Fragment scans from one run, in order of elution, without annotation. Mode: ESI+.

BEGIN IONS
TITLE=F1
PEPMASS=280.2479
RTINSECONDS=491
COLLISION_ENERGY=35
149.011 36
167.061 12
204.855 100
205.964 8
234.074 7
235.141 13
239.022 4
249.128 12
262.032 6
262.956 8
END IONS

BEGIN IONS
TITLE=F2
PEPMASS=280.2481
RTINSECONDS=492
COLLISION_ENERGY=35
149.080 29
167.090 12
204.851 100
205.931 9
233.154 5
234.210 6
235.099 11
237.985 7
249.267 5
263.062 8
END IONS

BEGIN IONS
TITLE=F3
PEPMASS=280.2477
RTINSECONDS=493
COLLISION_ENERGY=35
149.126 37
167.083 9
204.889 100
205.965 8
234.206 11
235.167 14
238.011 7
249.161 8
260.960 3
263.008 7
END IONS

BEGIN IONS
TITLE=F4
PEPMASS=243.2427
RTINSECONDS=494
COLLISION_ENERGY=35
198.208 100
END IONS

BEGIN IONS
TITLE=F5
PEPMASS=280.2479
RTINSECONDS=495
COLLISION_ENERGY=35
149.026 37
166.998 10
204.868 100
206.023 12
234.083 7
235.075 17
238.042 4
249.214 9
260.979 5
263.098 8
END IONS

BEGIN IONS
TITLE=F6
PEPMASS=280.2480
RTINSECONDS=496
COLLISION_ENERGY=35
149.115 39
167.035 12
204.879 100
205.948 10
233.086 5
234.216 8
235.057 12
238.967 5
249.076 10
262.948 8
END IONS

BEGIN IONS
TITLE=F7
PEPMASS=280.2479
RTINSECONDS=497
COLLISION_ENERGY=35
149.137 39
167.021 11
201.124 4
204.891 100
205.990 8
233.149 3
237.865 6
238.941 5
249.113 8
263.228 6
END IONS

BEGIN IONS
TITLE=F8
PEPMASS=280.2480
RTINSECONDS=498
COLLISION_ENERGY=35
148.999 33
167.053 11
204.870 100
205.854 10
234.117 7
235.021 11
237.873 6
249.115 9
262.320 4
263.046 6
END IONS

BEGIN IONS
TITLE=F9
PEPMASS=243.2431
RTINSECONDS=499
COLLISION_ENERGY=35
198.175 100
END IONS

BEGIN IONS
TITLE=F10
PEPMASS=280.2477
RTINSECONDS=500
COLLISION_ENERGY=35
148.998 36
167.079 11
204.867 100
205.881 11
234.213 9
235.031 11
237.773 6
249.004 13
262.284 5
263.050 7
END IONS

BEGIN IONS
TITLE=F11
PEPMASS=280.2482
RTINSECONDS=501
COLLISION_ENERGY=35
149.096 33
166.986 10
204.834 100
205.954 8
234.006 5
235.124 14
237.951 5
249.113 9
261.029 5
262.931 6
END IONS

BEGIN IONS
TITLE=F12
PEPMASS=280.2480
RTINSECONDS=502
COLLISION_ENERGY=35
149.010 32
167.017 13
204.847 100
205.940 10
234.066 7
235.032 13
238.029 5
240.057 5
249.045 11
262.925 7
END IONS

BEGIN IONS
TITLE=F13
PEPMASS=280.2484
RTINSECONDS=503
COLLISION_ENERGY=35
149.029 33
167.032 10
204.830 100
205.931 7
234.093 7
235.138 16
237.754 5
248.988 10
262.260 5
263.075 5
END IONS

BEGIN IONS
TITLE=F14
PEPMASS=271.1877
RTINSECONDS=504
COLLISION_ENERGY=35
135.134 7
224.968 24
227.223 7
229.011 37
229.945 20
231.000 100
252.163 15
253.113 55
254.187 9
255.101 11
END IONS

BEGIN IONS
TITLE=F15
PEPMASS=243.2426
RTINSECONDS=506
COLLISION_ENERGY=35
198.192 100
END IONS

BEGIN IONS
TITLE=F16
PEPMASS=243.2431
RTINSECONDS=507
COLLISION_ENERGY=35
198.206 100
END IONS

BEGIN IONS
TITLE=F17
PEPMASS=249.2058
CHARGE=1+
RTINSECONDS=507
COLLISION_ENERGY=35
115.007 31
116.028 3
117.133 11
173.040 100
174.082 12
175.035 6
230.954 6
END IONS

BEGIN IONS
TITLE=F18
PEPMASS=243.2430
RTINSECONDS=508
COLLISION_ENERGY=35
198.210 100
END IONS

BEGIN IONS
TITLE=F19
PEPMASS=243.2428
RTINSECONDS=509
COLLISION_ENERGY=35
198.162 100
END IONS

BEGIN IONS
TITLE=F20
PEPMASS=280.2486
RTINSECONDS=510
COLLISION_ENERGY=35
149.104 33
167.045 12
204.862 100
205.972 9
234.076 7
235.095 16
238.762 4
249.096 11
261.077 6
263.116 12
END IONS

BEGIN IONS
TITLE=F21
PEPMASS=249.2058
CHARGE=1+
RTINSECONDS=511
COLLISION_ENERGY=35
101.083 6
115.033 33
117.071 10
173.040 100
174.175 10
175.047 6
230.978 5
END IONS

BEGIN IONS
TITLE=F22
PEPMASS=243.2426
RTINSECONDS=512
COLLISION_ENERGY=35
198.136 100
END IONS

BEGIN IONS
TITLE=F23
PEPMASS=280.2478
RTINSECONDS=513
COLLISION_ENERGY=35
149.014 35
167.089 11
204.877 100
205.868 8
233.140 4
234.141 6
235.103 13
237.871 5
249.045 10
262.954 6
END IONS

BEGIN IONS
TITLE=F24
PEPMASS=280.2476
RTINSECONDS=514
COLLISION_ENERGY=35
149.021 37
167.135 14
204.882 100
206.009 10
234.191 9
235.194 13
237.748 6
249.049 10
260.953 5
262.998 9
END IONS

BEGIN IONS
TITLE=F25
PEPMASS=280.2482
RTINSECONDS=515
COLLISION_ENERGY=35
149.135 34
167.082 14
204.884 100
206.008 10
233.102 4
234.219 7
235.042 11
249.149 9
261.169 4
262.978 9
END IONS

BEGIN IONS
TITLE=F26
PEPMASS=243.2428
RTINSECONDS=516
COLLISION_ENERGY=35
198.213 100
END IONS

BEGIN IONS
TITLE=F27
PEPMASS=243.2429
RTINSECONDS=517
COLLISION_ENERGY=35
198.165 100
END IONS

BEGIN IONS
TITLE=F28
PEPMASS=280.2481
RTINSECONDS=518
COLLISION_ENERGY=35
149.078 31
167.064 11
204.916 100
205.905 9
234.058 7
235.041 12
237.798 5
249.195 9
261.040 5
263.098 6
END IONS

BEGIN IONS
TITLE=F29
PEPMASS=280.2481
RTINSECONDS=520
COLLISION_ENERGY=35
149.158 41
167.009 13
204.914 100
205.852 8
233.983 6
234.973 18
237.777 10
249.096 11
260.967 4
263.105 10
END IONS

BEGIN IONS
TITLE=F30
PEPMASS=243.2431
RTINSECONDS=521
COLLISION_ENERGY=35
198.170 100
END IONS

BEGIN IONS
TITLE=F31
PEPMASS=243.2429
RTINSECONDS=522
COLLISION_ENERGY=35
198.183 100
END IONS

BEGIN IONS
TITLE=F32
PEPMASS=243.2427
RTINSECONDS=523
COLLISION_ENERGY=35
198.188 100
END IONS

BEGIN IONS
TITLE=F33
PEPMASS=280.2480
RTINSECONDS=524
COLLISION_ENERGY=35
149.034 38
167.087 12
204.884 100
206.008 11
234.235 7
235.169 14
237.888 6
238.994 5
249.061 11
263.052 11
END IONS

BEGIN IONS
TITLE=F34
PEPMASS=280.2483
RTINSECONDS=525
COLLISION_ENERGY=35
149.041 41
167.033 12
204.239 9
204.881 100
205.999 9
234.103 7
235.112 14
238.024 5
248.973 11
263.072 11
END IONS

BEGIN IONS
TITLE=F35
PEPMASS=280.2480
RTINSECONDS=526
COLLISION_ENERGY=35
149.026 39
167.105 10
204.861 100
205.856 9
234.090 7
235.134 15
237.963 6
249.018 8
261.074 7
263.103 8
END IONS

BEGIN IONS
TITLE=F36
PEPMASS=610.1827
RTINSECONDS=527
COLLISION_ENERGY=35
221.104 6
267.128 25
268.048 5
281.063 10
284.939 5
355.048 100
356.082 29
370.914 6
414.940 3
576.924 3
END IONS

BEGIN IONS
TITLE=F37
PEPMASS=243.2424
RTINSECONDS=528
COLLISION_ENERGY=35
198.180 100
END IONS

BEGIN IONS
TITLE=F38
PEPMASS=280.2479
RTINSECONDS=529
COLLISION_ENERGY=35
149.057 42
167.093 10
204.826 100
205.997 8
234.124 5
235.061 10
237.978 6
249.123 8
261.090 5
262.986 6
END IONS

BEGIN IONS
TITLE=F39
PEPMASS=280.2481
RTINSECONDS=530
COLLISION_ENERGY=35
149.062 37
167.038 9
204.847 100
205.997 9
234.058 6
234.998 14
237.977 6
249.038 10
261.045 5
263.060 8
END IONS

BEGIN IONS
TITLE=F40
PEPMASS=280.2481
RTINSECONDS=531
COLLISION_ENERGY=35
149.041 35
167.101 11
204.899 100
205.860 9
234.044 5
234.983 17
237.828 6
249.067 12
262.059 5
263.058 9
END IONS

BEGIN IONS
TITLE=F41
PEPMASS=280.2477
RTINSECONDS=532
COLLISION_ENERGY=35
149.067 40
167.066 9
204.864 100
205.944 10
234.227 7
235.060 13
237.902 4
240.031 5
249.162 9
263.094 9
END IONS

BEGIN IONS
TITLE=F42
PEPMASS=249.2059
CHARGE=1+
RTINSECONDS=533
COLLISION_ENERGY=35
114.978 33
117.037 14
172.977 100
174.013 12
175.085 8
230.890 5
END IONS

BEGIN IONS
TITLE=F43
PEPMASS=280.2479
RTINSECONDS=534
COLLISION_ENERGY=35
149.073 36
167.060 12
201.099 4
204.909 100
206.003 9
234.168 7
235.037 13
249.135 15
261.252 4
263.010 12
END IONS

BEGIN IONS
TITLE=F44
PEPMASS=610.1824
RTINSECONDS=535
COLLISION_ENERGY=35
221.233 6
251.046 3
267.088 19
268.185 5
281.062 13
282.128 3
284.904 4
354.990 100
356.144 23
371.078 3
END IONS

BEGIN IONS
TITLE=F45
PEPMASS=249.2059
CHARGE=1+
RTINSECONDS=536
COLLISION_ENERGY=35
101.105 5
114.981 33
117.056 14
173.013 100
174.008 10
175.011 6
230.988 5
END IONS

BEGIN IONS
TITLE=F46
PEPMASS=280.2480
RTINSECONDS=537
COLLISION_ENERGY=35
149.169 35
167.061 12
204.933 100
205.880 10
234.141 7
235.069 12
237.963 5
249.032 10
261.102 7
263.003 9
END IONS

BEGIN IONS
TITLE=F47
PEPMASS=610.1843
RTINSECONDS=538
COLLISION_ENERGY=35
221.044 6
251.084 2
267.026 21
268.113 4
281.110 8
284.962 5
355.104 100
356.174 23
370.887 5
415.045 3
END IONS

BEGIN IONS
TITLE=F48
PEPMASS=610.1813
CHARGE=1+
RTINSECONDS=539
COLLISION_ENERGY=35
221.161 5
267.080 21
267.980 5
281.135 12
285.048 6
355.065 100
356.083 22
370.958 4
415.025 3
576.864 3
END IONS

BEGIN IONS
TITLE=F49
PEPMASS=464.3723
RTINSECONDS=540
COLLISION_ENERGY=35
265.133 6
416.836 10
419.082 100
420.324 13
421.911 8
423.696 10
444.792 9
445.771 39
446.898 50
447.796 20
END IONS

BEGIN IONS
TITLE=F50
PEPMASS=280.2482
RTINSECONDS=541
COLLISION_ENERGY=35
149.009 33
167.034 11
204.842 100
205.828 10
234.032 6
235.024 10
238.005 6
239.002 3
249.022 11
262.791 10
END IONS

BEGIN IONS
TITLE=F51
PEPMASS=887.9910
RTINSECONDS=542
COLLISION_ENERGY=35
685.138 30
700.963 100
750.492 36
776.980 15
795.322 28
812.651 73
840.528 35
842.608 42
867.064 48
869.593 18
END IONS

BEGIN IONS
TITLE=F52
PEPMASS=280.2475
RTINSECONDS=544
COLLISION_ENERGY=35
149.035 33
167.061 9
204.848 100
205.895 6
233.201 4
234.114 5
235.098 11
238.002 4
249.193 9
263.155 7
END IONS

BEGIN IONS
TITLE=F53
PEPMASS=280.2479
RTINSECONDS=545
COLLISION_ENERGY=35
149.073 41
166.983 10
204.886 100
206.035 11
234.115 8
235.153 11
237.941 6
249.221 10
261.079 5
262.998 7
END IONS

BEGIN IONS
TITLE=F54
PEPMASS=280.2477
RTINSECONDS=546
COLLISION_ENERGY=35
149.080 32
167.065 13
204.820 100
205.933 9
234.132 6
235.061 12
237.797 6
239.063 5
248.933 12
263.055 8
END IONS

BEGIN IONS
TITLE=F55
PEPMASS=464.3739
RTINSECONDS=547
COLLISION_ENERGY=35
340.034 3
356.835 8
391.053 9
416.678 10
418.414 12
419.050 100
420.117 19
436.054 3
444.069 7
447.275 18
END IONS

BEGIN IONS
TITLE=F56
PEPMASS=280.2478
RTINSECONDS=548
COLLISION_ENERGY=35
149.002 47
167.018 12
204.904 100
206.008 13
234.194 8
235.051 16
237.958 9
249.238 9
262.063 5
262.949 11
END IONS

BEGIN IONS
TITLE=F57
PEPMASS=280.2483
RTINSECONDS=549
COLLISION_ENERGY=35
149.109 35
167.008 8
204.869 100
205.911 10
234.163 7
235.028 16
240.118 7
249.046 10
263.067 12
265.080 5
END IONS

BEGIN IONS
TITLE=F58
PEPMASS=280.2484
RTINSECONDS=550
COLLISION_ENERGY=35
149.013 38
167.104 12
204.872 100
205.953 7
234.033 8
235.006 15
237.880 6
249.188 10
261.206 6
263.138 9
END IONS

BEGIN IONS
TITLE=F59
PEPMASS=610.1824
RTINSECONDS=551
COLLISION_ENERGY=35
221.119 6
251.063 2
267.006 27
268.059 5
281.040 7
284.955 4
355.028 100
356.104 28
370.930 7
414.950 2
END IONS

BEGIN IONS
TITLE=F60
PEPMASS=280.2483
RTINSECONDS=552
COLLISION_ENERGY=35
149.067 35
167.041 11
204.883 100
206.002 9
234.038 5
235.034 14
238.986 7
249.160 11
261.006 5
263.146 8
END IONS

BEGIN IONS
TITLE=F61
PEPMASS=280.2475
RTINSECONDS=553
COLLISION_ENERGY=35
149.080 34
167.051 16
204.856 100
205.958 11
234.067 9
235.018 18
237.942 8
240.194 5
249.007 15
263.036 10
END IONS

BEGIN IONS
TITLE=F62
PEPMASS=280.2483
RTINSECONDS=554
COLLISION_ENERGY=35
149.037 39
167.095 13
204.827 100
205.930 7
234.207 8
235.179 12
238.070 5
249.085 9
261.863 4
262.972 9
END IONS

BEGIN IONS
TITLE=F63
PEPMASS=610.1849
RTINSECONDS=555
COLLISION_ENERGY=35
221.110 7
266.990 23
268.089 7
281.039 10
282.077 3
284.932 7
355.018 100
356.083 28
371.084 4
414.983 2
END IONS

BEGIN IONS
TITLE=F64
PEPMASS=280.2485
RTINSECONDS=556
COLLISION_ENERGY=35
149.122 38
167.033 12
204.855 100
205.946 10
234.086 5
235.021 15
238.066 4
249.129 9
261.155 6
262.928 8
END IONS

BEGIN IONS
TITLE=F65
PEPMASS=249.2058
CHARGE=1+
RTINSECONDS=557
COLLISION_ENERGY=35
115.087 32
117.061 12
173.025 100
174.051 9
175.011 7
231.016 5
END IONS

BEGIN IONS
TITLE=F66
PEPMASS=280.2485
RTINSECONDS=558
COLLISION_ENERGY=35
149.135 33
167.069 7
204.869 100
206.048 10
234.032 6
234.951 11
237.969 5
239.123 4
248.964 9
262.998 9
END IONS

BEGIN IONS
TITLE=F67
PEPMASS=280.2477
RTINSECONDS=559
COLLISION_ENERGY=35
149.069 41
167.006 11
204.888 100
205.906 10
233.138 4
234.049 8
235.132 15
237.803 7
249.148 7
263.142 11
END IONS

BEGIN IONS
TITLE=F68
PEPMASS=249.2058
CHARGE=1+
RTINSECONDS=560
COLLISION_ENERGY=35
101.096 6
115.001 31
116.088 2
117.076 11
173.027 100
174.046 8
174.997 6
230.973 5
END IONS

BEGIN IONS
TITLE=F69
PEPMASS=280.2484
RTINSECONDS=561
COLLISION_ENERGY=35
149.005 33
167.018 11
204.808 100
205.939 12
234.062 6
235.075 15
237.950 4
240.116 4
249.188 9
263.001 11
END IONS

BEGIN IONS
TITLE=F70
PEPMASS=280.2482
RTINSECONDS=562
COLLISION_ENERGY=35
149.136 37
167.084 9
204.875 100
206.020 9
235.057 12
237.931 6
248.996 7
262.231 5
263.081 7
265.164 4
END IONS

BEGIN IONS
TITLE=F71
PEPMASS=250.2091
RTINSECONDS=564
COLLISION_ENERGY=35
101.094 5
115.021 32
116.050 2
117.033 11
173.043 100
174.093 8
175.034 6
230.944 5
END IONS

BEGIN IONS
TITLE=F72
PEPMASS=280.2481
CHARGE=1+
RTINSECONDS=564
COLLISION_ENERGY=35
149.009 38
167.082 13
204.896 100
205.928 10
234.186 6
235.069 14
237.808 7
249.127 9
263.091 7
265.092 5
END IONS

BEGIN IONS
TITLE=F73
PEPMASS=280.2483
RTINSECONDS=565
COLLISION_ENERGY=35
149.118 40
150.161 5
166.947 11
204.886 100
205.971 10
234.058 6
234.986 11
249.088 11
263.111 12
265.099 6
END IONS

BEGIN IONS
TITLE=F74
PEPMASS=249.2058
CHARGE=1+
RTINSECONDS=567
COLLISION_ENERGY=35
101.002 5
114.988 30
117.060 12
172.998 100
174.048 10
174.967 6
230.969 5
END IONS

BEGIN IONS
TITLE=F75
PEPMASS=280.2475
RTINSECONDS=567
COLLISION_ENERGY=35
149.069 38
167.100 13
204.856 100
205.858 11
234.052 5
235.068 14
237.970 4
249.176 8
261.961 4
262.966 12
END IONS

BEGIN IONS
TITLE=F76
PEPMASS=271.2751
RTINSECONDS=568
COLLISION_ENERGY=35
141.187 7
206.877 8
223.975 7
225.028 22
226.191 10
228.921 23
229.920 19
230.886 100
253.249 44
254.225 9
END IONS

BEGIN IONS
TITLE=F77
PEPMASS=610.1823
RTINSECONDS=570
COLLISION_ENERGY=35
221.113 6
267.032 22
268.152 4
281.188 9
284.937 4
355.033 100
355.987 24
371.086 3
415.122 2
END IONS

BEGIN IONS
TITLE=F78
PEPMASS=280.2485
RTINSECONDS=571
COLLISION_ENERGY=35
149.109 32
167.074 12
204.897 100
205.969 9
234.126 6
235.099 12
237.908 6
249.088 9
263.047 8
265.172 4
END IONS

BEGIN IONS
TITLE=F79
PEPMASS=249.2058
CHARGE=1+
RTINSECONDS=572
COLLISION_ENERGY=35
101.048 7
115.022 32
116.104 3
117.115 13
173.020 100
174.038 9
175.053 6
230.984 5
END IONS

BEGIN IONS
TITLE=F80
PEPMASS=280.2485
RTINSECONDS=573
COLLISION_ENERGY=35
149.148 36
167.018 9
204.851 100
205.899 7
234.047 4
235.022 16
239.991 5
249.035 10
261.183 5
263.075 10
END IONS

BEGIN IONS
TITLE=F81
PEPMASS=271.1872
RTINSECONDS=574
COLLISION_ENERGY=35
224.947 28
226.112 8
228.939 23
229.859 13
230.916 100
248.855 8
252.101 15
253.135 51
254.246 8
255.033 6
END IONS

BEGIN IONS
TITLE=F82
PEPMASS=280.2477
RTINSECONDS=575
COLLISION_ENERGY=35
149.099 34
167.094 13
204.868 100
205.965 8
234.123 5
235.042 11
238.003 6
249.217 8
262.239 5
263.133 6
END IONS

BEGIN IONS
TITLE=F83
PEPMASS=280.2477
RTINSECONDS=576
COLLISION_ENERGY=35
149.022 36
166.996 11
204.838 100
234.086 7
235.043 13
237.835 6
249.166 11
261.289 4
263.172 6
264.898 4
END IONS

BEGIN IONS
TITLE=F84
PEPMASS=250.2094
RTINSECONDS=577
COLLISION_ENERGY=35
101.015 7
115.012 32
116.153 2
117.109 12
173.026 100
174.049 12
174.988 8
230.993 5
END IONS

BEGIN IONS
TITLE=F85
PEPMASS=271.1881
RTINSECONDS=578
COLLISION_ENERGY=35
127.037 11
224.071 14
225.019 34
228.989 53
229.946 18
230.900 100
248.751 10
252.153 16
253.100 66
254.163 14
END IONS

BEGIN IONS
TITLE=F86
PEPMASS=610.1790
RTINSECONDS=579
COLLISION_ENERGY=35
221.181 5
250.917 2
267.029 19
268.055 3
281.025 11
282.094 2
284.961 4
355.016 100
356.105 27
370.914 6
END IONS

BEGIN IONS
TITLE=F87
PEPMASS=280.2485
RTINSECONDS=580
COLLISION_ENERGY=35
149.096 35
167.101 14
204.232 10
204.896 100
205.929 8
234.058 9
235.048 12
237.886 7
249.108 8
262.989 11
END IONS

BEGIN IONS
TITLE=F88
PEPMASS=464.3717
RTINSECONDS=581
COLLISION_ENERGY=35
399.033 8
416.984 35
418.361 33
419.019 100
420.037 22
423.241 23
444.330 8
445.909 57
446.907 42
448.122 15
END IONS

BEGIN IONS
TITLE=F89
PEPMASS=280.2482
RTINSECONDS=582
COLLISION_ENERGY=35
149.096 42
167.071 13
204.846 100
205.968 7
234.128 7
235.037 11
238.000 5
249.038 8
261.023 6
262.978 7
END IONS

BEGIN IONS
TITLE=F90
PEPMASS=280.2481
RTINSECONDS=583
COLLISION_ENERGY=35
149.104 37
167.081 13
204.835 100
205.915 7
234.250 6
235.077 13
237.949 6
249.036 9
262.132 6
262.997 7
END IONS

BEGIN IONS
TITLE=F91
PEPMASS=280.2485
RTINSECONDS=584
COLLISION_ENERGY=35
149.004 38
167.115 8
204.860 100
205.845 11
235.043 11
249.153 9
260.989 5
262.087 5
262.980 9
264.849 6
END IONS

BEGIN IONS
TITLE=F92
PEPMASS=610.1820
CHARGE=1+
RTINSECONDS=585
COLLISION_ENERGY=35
221.060 5
267.100 21
267.998 4
281.082 11
282.018 3
284.979 5
355.050 100
356.135 27
370.940 3
576.821 3
END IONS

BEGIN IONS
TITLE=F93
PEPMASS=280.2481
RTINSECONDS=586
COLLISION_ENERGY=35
149.085 35
166.994 12
204.866 100
206.043 9
234.075 6
235.021 13
237.878 5
249.043 8
263.006 10
265.099 4
END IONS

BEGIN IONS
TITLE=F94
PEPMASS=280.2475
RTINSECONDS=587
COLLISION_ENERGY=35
149.103 37
167.109 11
204.850 100
205.858 10
234.030 6
235.107 14
237.746 5
249.146 9
262.971 9
265.146 6
END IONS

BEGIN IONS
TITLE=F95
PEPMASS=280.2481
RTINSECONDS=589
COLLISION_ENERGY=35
149.043 38
167.120 15
204.913 100
205.888 11
234.034 6
235.061 17
237.975 5
249.147 12
262.160 5
262.968 7
END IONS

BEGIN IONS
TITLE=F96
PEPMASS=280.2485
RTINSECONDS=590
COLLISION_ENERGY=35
149.100 36
166.962 12
204.838 100
206.025 10
234.053 5
235.085 13
237.819 5
249.123 7
262.194 4
262.995 8
END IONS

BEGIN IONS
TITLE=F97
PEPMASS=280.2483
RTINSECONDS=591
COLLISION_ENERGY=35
149.084 32
167.077 13
204.916 100
205.987 8
234.205 7
235.070 14
237.896 5
249.190 10
261.325 5
263.055 9
END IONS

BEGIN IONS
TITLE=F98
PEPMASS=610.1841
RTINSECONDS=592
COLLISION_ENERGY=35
221.048 5
266.987 24
268.039 3
281.082 10
282.128 2
284.949 3
355.053 100
356.108 29
370.937 5
END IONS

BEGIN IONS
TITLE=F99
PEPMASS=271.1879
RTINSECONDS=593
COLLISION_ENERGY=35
85.121 15
127.034 22
225.003 46
226.118 18
229.021 57
230.192 38
230.984 100
242.002 15
253.082 74
254.058 21
END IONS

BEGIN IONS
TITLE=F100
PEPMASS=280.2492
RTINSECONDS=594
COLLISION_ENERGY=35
149.092 32
167.069 10
204.823 100
205.901 9
234.079 6
235.024 12
249.088 8
260.990 4
263.003 10
264.975 5
END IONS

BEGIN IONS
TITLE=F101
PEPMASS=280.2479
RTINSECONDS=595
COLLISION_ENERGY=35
149.006 37
167.077 11
204.834 100
205.998 9
234.231 9
235.035 12
249.171 9
262.258 6
263.045 10
265.053 5
END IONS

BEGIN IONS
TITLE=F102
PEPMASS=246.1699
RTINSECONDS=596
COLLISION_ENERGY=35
199.138 3
200.191 3
229.048 100
230.072 2
END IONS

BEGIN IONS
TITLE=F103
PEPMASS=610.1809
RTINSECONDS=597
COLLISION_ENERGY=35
221.105 4
266.995 23
268.110 4
281.120 10
282.162 3
285.047 6
354.989 100
356.100 27
370.918 5
576.912 5
END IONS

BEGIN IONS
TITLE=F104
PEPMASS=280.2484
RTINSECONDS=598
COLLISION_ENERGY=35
149.045 35
167.073 12
204.863 100
206.042 8
232.985 4
233.955 6
235.010 12
249.122 8
263.059 9
265.100 6
END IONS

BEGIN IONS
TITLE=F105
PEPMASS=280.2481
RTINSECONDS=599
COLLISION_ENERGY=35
149.137 37
167.097 11
204.876 100
205.882 8
233.114 4
234.116 7
235.090 12
249.116 8
262.136 4
263.205 10
END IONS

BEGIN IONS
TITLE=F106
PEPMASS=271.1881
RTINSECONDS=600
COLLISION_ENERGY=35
85.110 10
127.116 14
225.126 43
228.940 48
229.968 14
230.955 100
252.565 39
253.298 31
254.299 9
255.064 9
END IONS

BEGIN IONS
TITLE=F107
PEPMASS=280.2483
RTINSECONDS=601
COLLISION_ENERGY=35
85.067 6
149.034 39
167.105 16
204.881 100
206.029 11
234.030 7
235.102 13
238.016 5
249.098 9
262.974 12
END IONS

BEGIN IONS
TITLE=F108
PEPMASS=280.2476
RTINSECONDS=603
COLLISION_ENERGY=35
149.003 37
167.085 12
204.249 8
204.869 100
205.911 8
234.050 8
235.034 14
249.091 9
261.163 6
262.877 14
END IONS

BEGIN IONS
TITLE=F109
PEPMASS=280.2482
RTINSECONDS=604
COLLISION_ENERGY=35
85.004 5
149.069 35
167.007 10
204.860 100
206.002 8
235.088 18
249.069 11
261.076 6
263.068 12
265.010 5
END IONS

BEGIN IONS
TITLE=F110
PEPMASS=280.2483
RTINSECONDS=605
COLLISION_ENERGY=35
149.086 41
167.081 13
204.805 100
205.877 7
233.942 5
235.025 13
249.088 9
261.246 5
262.028 6
263.018 10
END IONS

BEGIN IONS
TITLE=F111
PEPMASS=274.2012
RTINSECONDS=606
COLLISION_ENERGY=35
203.036 17
215.088 12
226.946 30
228.136 41
229.040 43
232.031 26
232.910 22
255.074 37
256.011 48
256.972 100
END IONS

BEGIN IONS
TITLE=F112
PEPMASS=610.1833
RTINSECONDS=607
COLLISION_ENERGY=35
221.113 6
267.001 21
267.993 5
281.167 10
284.930 6
355.020 100
356.031 25
371.048 6
414.941 3
576.815 3
END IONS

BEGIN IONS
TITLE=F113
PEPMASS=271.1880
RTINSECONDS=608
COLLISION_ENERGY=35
127.161 18
224.052 19
225.102 37
226.196 15
229.040 59
231.058 100
235.183 10
236.084 7
248.777 14
253.100 82
END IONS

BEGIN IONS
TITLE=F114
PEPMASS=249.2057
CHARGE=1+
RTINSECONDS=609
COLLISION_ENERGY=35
101.072 6
115.016 31
116.019 3
117.133 10
173.025 100
174.106 11
175.019 7
230.944 5
END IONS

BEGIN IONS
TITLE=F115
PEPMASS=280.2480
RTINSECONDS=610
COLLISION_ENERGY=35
149.113 35
167.053 9
204.863 100
206.005 9
232.926 5
234.032 6
234.982 13
238.036 6
249.199 9
263.079 8
END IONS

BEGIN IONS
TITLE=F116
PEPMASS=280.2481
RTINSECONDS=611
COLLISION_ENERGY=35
149.162 33
167.098 11
204.869 100
205.916 10
234.038 5
235.059 14
237.931 6
249.189 9
260.956 5
263.007 9
END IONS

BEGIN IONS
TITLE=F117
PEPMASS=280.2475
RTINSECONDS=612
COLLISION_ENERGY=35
149.042 41
167.003 13
204.908 100
205.968 10
234.022 6
234.952 12
237.894 10
249.156 7
261.005 5
263.078 12
END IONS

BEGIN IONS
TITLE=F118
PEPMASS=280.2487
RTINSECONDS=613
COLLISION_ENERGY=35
149.054 31
167.100 10
204.896 100
205.985 10
234.215 5
235.029 11
249.170 8
261.148 5
263.018 10
265.108 4
END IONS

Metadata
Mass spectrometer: LTQ-FT (Thermo Fisher Scientific)
This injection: blank or medium control
Study: Lotus japonicus flower metabolite analysis
